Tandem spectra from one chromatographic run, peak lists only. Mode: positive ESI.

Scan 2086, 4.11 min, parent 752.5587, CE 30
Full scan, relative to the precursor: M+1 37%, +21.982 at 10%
| ProductMz | I(rel) |
| ---: | ---: |
| 582.405 | 1000 |
| 450.128 | 938 |
| 372.716 | 995 |
| 309.814 | 952 |
| 250.810 | 936 |
| 59.894 | 699 |

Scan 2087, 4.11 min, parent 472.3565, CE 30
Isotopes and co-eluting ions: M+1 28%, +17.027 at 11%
| ProductMz | I(rel) |
| ---: | ---: |
| 249.960 | 160 |
| 102.128 | 625 |
| 88.113 | 167 |
| 59.061 | 1000 |

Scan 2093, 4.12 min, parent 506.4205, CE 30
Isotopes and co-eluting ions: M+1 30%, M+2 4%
| ProductMz | I(rel) |
| ---: | ---: |
| 327.869 | 76 |
| 158.505 | 94 |
| 138.407 | 65 |
| 91.553 | 501 |
| 88.113 | 1000 |
| 79.685 | 77 |
| 74.954 | 69 |
| 62.522 | 74 |
| 59.755 | 73 |

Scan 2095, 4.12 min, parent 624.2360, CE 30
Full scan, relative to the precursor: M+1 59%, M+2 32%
| ProductMz | I(rel) |
| ---: | ---: |
| 304.163 | 346 |
| 299.061 | 383 |
| 239.095 | 1000 |
| 225.043 | 732 |
| 176.928 | 315 |
| 167.055 | 554 |
| 131.027 | 288 |
| 62.967 | 249 |

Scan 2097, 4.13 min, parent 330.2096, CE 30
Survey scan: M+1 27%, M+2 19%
| ProductMz | I(rel) |
| ---: | ---: |
| 312.031 | 687 |
| 181.127 | 1000 |
| 92.008 | 737 |
| 84.957 | 670 |
| 75.990 | 627 |
| 57.047 | 501 |

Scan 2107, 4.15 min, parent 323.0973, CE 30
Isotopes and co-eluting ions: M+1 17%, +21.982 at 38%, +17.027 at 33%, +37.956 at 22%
| ProductMz | I(rel) |
| ---: | ---: |
| 316.865 | 620 |
| 159.145 | 731 |
| 137.371 | 600 |
| 104.899 | 572 |
| 103.667 | 513 |
| 91.556 | 1000 |
| 91.551 | 994 |
| 68.821 | 507 |
| 65.573 | 548 |

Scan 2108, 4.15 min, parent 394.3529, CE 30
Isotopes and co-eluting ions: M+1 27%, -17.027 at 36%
| ProductMz | I(rel) |
| ---: | ---: |
| 372.024 | 473 |
| 271.268 | 501 |
| 258.066 | 485 |
| 254.155 | 507 |
| 209.119 | 621 |
| 165.148 | 488 |
| 133.086 | 611 |
| 119.007 | 408 |
| 89.061 | 1000 |
| 59.978 | 389 |

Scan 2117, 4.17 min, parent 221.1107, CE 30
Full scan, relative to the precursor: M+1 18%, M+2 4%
| ProductMz | I(rel) |
| ---: | ---: |
| 221.111 | 1000 |
| 201.994 | 75 |
| 161.061 | 64 |
| 161.045 | 100 |
| 139.097 | 72 |
| 113.024 | 109 |
| 97.029 | 75 |
| 61.001 | 65 |
| 51.023 | 70 |

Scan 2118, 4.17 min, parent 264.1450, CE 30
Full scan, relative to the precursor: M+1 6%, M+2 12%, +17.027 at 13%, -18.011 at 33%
| ProductMz | I(rel) |
| ---: | ---: |
| 222.098 | 300 |
| 204.088 | 386 |
| 180.078 | 323 |
| 172.115 | 1000 |
| 162.066 | 298 |
| 116.053 | 744 |
| 92.887 | 296 |

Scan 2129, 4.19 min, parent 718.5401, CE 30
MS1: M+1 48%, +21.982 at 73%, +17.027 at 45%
| ProductMz | I(rel) |
| ---: | ---: |
| 577.518 | 1000 |
| 456.916 | 835 |
| 384.534 | 633 |
| 191.731 | 696 |
| 91.556 | 602 |
| 91.551 | 858 |
| 82.623 | 567 |
| 80.731 | 603 |
| 65.335 | 651 |
| 64.289 | 523 |
| 56.989 | 483 |
| 53.533 | 564 |

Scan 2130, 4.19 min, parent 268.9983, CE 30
| ProductMz | I(rel) |
| ---: | ---: |
| 237.727 | 166 |
| 223.180 | 678 |
| 172.800 | 153 |
| 149.023 | 168 |
| 115.963 | 144 |
| 104.993 | 1000 |
| 90.029 | 134 |
| 78.089 | 133 |
| 70.884 | 133 |

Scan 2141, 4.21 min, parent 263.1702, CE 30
| ProductMz | I(rel) |
| ---: | ---: |
| 217.161 | 141 |
| 179.076 | 438 |
| 161.066 | 674 |
| 161.042 | 294 |
| 137.029 | 270 |
| 119.019 | 1000 |
| 114.994 | 186 |
| 101.009 | 264 |

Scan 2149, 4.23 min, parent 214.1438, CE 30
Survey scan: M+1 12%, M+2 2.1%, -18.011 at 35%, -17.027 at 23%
| ProductMz | I(rel) |
| ---: | ---: |
| 214.143 | 962 |
| 168.138 | 721 |
| 156.102 | 1000 |
| 133.866 | 296 |

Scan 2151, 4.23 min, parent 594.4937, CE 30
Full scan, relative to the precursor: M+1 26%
| ProductMz | I(rel) |
| ---: | ---: |
| 491.484 | 751 |
| 429.469 | 701 |
| 343.998 | 820 |
| 136.014 | 678 |
| 133.086 | 875 |
| 93.109 | 704 |
| 89.060 | 1000 |
| 57.931 | 630 |

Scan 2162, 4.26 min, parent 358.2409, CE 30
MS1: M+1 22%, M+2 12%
| ProductMz | I(rel) |
| ---: | ---: |
| 349.162 | 950 |
| 202.824 | 889 |
| 157.991 | 1000 |
| 66.934 | 654 |

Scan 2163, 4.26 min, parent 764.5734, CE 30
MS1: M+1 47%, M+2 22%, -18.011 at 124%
| ProductMz | I(rel) |
| ---: | ---: |
| 634.733 | 215 |
| 451.746 | 240 |
| 176.104 | 196 |
| 115.029 | 180 |
| 102.128 | 1000 |

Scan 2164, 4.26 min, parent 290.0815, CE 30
| ProductMz | I(rel) |
| ---: | ---: |
| 246.019 | 143 |
| 205.988 | 1000 |
| 187.977 | 130 |
| 169.085 | 154 |
| 149.110 | 119 |
| 139.111 | 120 |
| 50.049 | 98 |

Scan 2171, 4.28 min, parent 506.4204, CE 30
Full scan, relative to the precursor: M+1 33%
| ProductMz | I(rel) |
| ---: | ---: |
| 217.947 | 86 |
| 190.043 | 87 |
| 89.060 | 107 |
| 88.113 | 1000 |

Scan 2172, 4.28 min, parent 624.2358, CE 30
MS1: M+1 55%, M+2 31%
| ProductMz | I(rel) |
| ---: | ---: |
| 357.862 | 307 |
| 262.268 | 286 |
| 239.095 | 1000 |
| 225.044 | 647 |
| 167.056 | 305 |
| 91.058 | 319 |

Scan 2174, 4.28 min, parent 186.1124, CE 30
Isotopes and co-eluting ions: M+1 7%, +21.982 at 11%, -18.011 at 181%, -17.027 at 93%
| ProductMz | I(rel) |
| ---: | ---: |
| 186.112 | 1000 |
| 168.102 | 527 |
| 151.075 | 571 |
| 138.894 | 485 |
| 126.092 | 668 |
| 123.081 | 715 |
| 110.104 | 544 |
| 72.944 | 488 |

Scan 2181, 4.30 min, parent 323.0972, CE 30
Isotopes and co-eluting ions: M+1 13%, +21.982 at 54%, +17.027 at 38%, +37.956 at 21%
| ProductMz | I(rel) |
| ---: | ---: |
| 162.222 | 457 |
| 161.044 | 860 |
| 124.823 | 433 |
| 91.557 | 548 |
| 91.552 | 1000 |
| 64.215 | 354 |

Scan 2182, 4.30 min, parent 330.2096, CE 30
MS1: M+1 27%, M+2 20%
| ProductMz | I(rel) |
| ---: | ---: |
| 211.316 | 388 |
| 151.646 | 312 |
| 146.417 | 320 |
| 109.267 | 309 |
| 94.884 | 302 |
| 94.854 | 281 |
| 91.557 | 1000 |
| 91.550 | 804 |
| 80.495 | 293 |
| 70.794 | 290 |
| 69.517 | 266 |
| 62.462 | 298 |
| 55.189 | 269 |
| 54.017 | 330 |

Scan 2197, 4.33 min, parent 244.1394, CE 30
| ProductMz | I(rel) |
| ---: | ---: |
| 196.005 | 178 |
| 179.077 | 473 |
| 161.066 | 1000 |
| 160.045 | 172 |
| 142.035 | 607 |
| 137.030 | 339 |
| 119.019 | 796 |
| 101.009 | 280 |
| 97.987 | 149 |

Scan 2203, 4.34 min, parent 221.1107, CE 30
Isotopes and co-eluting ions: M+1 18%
| ProductMz | I(rel) |
| ---: | ---: |
| 221.110 | 1000 |
| 161.045 | 185 |
| 113.024 | 330 |
| 69.034 | 104 |

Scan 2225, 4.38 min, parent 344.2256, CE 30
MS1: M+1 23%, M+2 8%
| ProductMz | I(rel) |
| ---: | ---: |
| 284.294 | 1000 |
| 241.235 | 109 |
| 204.988 | 40 |
| 123.943 | 36 |
| 88.076 | 40 |
| 67.978 | 28 |

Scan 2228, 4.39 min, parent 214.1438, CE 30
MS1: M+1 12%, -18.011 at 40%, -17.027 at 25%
| ProductMz | I(rel) |
| ---: | ---: |
| 214.143 | 742 |
| 210.092 | 244 |
| 168.139 | 404 |
| 156.102 | 1000 |
| 110.097 | 658 |

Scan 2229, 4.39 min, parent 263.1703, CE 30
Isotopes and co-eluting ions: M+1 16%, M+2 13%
| ProductMz | I(rel) |
| ---: | ---: |
| 203.112 | 116 |
| 179.076 | 474 |
| 179.052 | 114 |
| 161.066 | 1000 |
| 161.041 | 294 |
| 160.047 | 115 |
| 137.030 | 295 |
| 119.019 | 864 |
| 101.009 | 245 |
| 89.950 | 97 |

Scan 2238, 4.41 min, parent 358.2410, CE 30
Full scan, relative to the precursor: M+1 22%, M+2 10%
| ProductMz | I(rel) |
| ---: | ---: |
| 347.358 | 910 |
| 218.893 | 810 |
| 185.878 | 789 |
| 102.128 | 1000 |
| 101.103 | 673 |

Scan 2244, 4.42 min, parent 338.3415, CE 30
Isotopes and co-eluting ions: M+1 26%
| ProductMz | I(rel) |
| ---: | ---: |
| 338.341 | 1000 |
| 145.912 | 312 |
| 135.118 | 355 |
| 121.102 | 303 |
| 97.102 | 456 |
| 95.086 | 385 |
| 83.086 | 755 |
| 50.956 | 231 |

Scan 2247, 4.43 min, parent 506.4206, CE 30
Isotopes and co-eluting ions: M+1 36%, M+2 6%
| ProductMz | I(rel) |
| ---: | ---: |
| 426.711 | 125 |
| 348.825 | 88 |
| 88.113 | 1000 |
| 63.061 | 76 |

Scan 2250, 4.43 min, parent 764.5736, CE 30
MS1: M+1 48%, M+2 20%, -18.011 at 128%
| ProductMz | I(rel) |
| ---: | ---: |
| 510.620 | 270 |
| 235.994 | 259 |
| 221.056 | 236 |
| 102.128 | 1000 |
| 68.892 | 182 |

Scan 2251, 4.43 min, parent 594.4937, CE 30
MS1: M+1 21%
| ProductMz | I(rel) |
| ---: | ---: |
| 316.660 | 721 |
| 306.156 | 605 |
| 252.264 | 587 |
| 223.942 | 563 |
| 199.782 | 536 |
| 136.942 | 519 |
| 89.060 | 1000 |
| 67.071 | 492 |

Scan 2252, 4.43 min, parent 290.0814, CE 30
| ProductMz | I(rel) |
| ---: | ---: |
| 246.018 | 243 |
| 205.988 | 1000 |
| 187.977 | 437 |
| 126.845 | 160 |

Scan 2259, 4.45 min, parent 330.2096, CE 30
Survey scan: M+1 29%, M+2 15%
| ProductMz | I(rel) |
| ---: | ---: |
| 312.715 | 737 |
| 278.405 | 858 |
| 93.876 | 712 |
| 91.555 | 1000 |
| 91.151 | 803 |
| 71.616 | 651 |
| 70.836 | 796 |
| 64.835 | 696 |
| 59.882 | 583 |
| 51.646 | 691 |

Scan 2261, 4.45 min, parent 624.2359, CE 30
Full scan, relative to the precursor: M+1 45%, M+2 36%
| ProductMz | I(rel) |
| ---: | ---: |
| 354.681 | 355 |
| 239.094 | 1000 |
| 235.037 | 340 |
| 225.044 | 545 |
| 192.899 | 350 |
| 192.786 | 402 |
| 167.056 | 394 |
| 82.090 | 305 |
| 76.943 | 318 |
| 73.898 | 319 |

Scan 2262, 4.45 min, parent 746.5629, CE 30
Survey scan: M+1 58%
| ProductMz | I(rel) |
| ---: | ---: |
| 728.707 | 880 |
| 519.041 | 788 |
| 393.175 | 1000 |
| 364.422 | 810 |
| 205.777 | 719 |
| 126.957 | 672 |
| 89.060 | 945 |
| 80.891 | 588 |

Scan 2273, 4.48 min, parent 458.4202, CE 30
| ProductMz | I(rel) |
| ---: | ---: |
| 423.506 | 168 |
| 150.796 | 149 |
| 135.464 | 158 |
| 91.552 | 310 |
| 88.113 | 1000 |
| 72.632 | 134 |
| 63.595 | 123 |
| 59.061 | 513 |
| 51.339 | 129 |

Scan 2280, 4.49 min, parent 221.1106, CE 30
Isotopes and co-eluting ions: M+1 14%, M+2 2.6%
| ProductMz | I(rel) |
| ---: | ---: |
| 221.111 | 1000 |
| 199.138 | 80 |
| 161.044 | 219 |
| 116.054 | 67 |
| 113.023 | 298 |
| 101.877 | 65 |
| 97.029 | 85 |
| 90.037 | 80 |
| 86.907 | 80 |

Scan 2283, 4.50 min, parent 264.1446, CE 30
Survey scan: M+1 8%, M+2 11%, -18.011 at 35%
| ProductMz | I(rel) |
| ---: | ---: |
| 241.156 | 289 |
| 172.115 | 1000 |
| 157.057 | 321 |
| 140.946 | 294 |
| 120.020 | 370 |
| 116.053 | 657 |
| 88.871 | 244 |
| 77.108 | 252 |

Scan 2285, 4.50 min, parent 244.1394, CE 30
| ProductMz | I(rel) |
| ---: | ---: |
| 221.783 | 161 |
| 179.077 | 713 |
| 161.066 | 910 |
| 160.046 | 182 |
| 142.035 | 862 |
| 137.030 | 434 |
| 119.019 | 1000 |

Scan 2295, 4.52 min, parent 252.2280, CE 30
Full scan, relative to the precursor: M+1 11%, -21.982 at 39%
| ProductMz | I(rel) |
| ---: | ---: |
| 239.069 | 403 |
| 150.028 | 351 |
| 149.024 | 506 |
| 102.128 | 1000 |
| 52.037 | 314 |

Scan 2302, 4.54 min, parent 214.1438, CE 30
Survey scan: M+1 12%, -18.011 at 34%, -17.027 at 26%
| ProductMz | I(rel) |
| ---: | ---: |
| 214.143 | 1000 |
| 196.075 | 268 |
| 168.139 | 360 |
| 156.102 | 935 |
| 109.102 | 227 |

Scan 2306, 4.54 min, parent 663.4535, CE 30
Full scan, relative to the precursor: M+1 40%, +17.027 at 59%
| ProductMz | I(rel) |
| ---: | ---: |
| 530.849 | 1000 |
| 69.059 | 781 |
| 69.055 | 746 |
| 56.971 | 850 |

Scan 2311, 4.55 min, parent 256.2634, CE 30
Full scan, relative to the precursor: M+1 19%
| ProductMz | I(rel) |
| ---: | ---: |
| 256.263 | 1000 |
| 221.137 | 86 |
| 196.064 | 131 |
| 194.010 | 101 |
| 121.843 | 79 |
| 104.943 | 88 |
| 78.104 | 71 |

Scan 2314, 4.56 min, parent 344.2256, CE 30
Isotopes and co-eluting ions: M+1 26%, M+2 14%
| ProductMz | I(rel) |
| ---: | ---: |
| 284.295 | 1000 |
| 270.968 | 50 |
| 262.208 | 49 |
| 241.235 | 91 |
| 52.046 | 46 |

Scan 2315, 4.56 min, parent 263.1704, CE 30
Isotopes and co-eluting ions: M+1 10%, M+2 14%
| ProductMz | I(rel) |
| ---: | ---: |
| 179.918 | 157 |
| 179.076 | 645 |
| 161.066 | 1000 |
| 161.041 | 246 |
| 137.030 | 141 |
| 136.105 | 143 |
| 133.912 | 126 |
| 119.019 | 924 |
| 101.009 | 172 |
| 66.967 | 105 |

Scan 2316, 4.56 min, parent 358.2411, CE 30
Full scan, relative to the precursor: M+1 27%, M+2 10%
| ProductMz | I(rel) |
| ---: | ---: |
| 300.152 | 1000 |
| 270.841 | 871 |
| 208.259 | 915 |
| 125.155 | 810 |
| 96.896 | 772 |
| 79.888 | 859 |
| 55.996 | 736 |

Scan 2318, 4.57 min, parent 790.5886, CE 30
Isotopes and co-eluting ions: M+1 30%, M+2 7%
| ProductMz | I(rel) |
| ---: | ---: |
| 552.852 | 887 |
| 270.595 | 727 |
| 127.792 | 654 |
| 117.977 | 625 |
| 117.194 | 715 |
| 115.600 | 1000 |
| 89.422 | 599 |
| 85.890 | 664 |
| 73.157 | 793 |
| 65.655 | 565 |
| 64.601 | 737 |

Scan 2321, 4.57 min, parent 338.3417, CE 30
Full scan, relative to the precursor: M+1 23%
| ProductMz | I(rel) |
| ---: | ---: |
| 338.341 | 1000 |
| 303.303 | 722 |
| 203.106 | 545 |
| 95.086 | 492 |
| 83.086 | 778 |

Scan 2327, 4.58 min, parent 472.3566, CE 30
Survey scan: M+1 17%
| ProductMz | I(rel) |
| ---: | ---: |
| 440.886 | 295 |
| 322.008 | 280 |
| 187.970 | 255 |
| 102.128 | 964 |
| 88.113 | 832 |
| 59.061 | 1000 |

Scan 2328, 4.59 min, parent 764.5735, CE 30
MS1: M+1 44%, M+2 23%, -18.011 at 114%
| ProductMz | I(rel) |
| ---: | ---: |
| 545.773 | 171 |
| 516.092 | 180 |
| 413.926 | 189 |
| 263.787 | 170 |
| 126.135 | 173 |
| 119.876 | 154 |
| 102.128 | 1000 |
| 60.051 | 121 |
| 58.067 | 141 |

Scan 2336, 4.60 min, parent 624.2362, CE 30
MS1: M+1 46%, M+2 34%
| ProductMz | I(rel) |
| ---: | ---: |
| 542.892 | 438 |
| 540.517 | 493 |
| 303.142 | 422 |
| 239.094 | 1000 |
| 225.044 | 977 |
| 206.189 | 402 |
| 183.906 | 365 |
| 52.076 | 293 |

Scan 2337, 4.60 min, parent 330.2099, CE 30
| ProductMz | I(rel) |
| ---: | ---: |
| 272.317 | 759 |
| 257.513 | 909 |
| 225.069 | 745 |
| 200.376 | 737 |
| 146.420 | 674 |
| 139.806 | 751 |
| 94.944 | 784 |
| 91.554 | 1000 |
| 70.752 | 682 |
| 70.555 | 615 |
| 69.817 | 658 |

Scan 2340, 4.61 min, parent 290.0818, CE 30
| ProductMz | I(rel) |
| ---: | ---: |
| 243.174 | 168 |
| 205.988 | 1000 |
| 187.977 | 197 |
| 169.086 | 180 |
| 59.934 | 134 |

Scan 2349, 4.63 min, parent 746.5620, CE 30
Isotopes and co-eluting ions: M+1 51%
| ProductMz | I(rel) |
| ---: | ---: |
| 592.712 | 643 |
| 244.193 | 592 |
| 124.129 | 499 |
| 92.079 | 624 |
| 89.060 | 1000 |

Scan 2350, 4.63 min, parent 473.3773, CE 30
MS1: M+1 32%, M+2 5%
| ProductMz | I(rel) |
| ---: | ---: |
| 151.846 | 91 |
| 102.128 | 171 |
| 88.113 | 1000 |
| 59.061 | 236 |

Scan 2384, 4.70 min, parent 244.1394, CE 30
| ProductMz | I(rel) |
| ---: | ---: |
| 182.989 | 163 |
| 179.076 | 729 |
| 161.066 | 752 |
| 142.035 | 802 |
| 137.029 | 350 |
| 119.019 | 1000 |
| 67.883 | 159 |

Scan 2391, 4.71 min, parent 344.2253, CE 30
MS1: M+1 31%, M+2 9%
| ProductMz | I(rel) |
| ---: | ---: |
| 284.294 | 1000 |
| 262.984 | 63 |
| 241.235 | 140 |
| 240.230 | 82 |
| 126.904 | 66 |
| 84.895 | 60 |
| 54.063 | 49 |

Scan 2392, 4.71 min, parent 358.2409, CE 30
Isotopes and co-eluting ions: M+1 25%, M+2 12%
| ProductMz | I(rel) |
| ---: | ---: |
| 110.136 | 1000 |
| 101.937 | 818 |
| 93.028 | 768 |
| 53.911 | 584 |

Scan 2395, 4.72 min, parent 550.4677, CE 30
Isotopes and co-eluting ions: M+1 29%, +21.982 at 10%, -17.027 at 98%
| ProductMz | I(rel) |
| ---: | ---: |
| 417.347 | 539 |
| 401.842 | 703 |
| 382.230 | 619 |
| 380.382 | 669 |
| 352.142 | 525 |
| 89.060 | 1000 |
| 88.113 | 586 |
| 68.891 | 455 |

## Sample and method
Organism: Homo sapiens
MS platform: Thermo Q Exactive Orbitrap
Study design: Untargeted lipidomics of whole blood from patients with maple syrup urine disease (MSUD), MSUD patients after liver transplantation, and healthy controls. The study asks how blood lipid profiles differ between these groups.
Extract: methanol
Clinical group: maple syrup urine disease
Method: reversed-phase C18, positive mode
Material: whole blood
Run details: chromatography: Reversed phase; Phenomenex Kinetex C18 (30 x 2.1mm,1.7um)
Study: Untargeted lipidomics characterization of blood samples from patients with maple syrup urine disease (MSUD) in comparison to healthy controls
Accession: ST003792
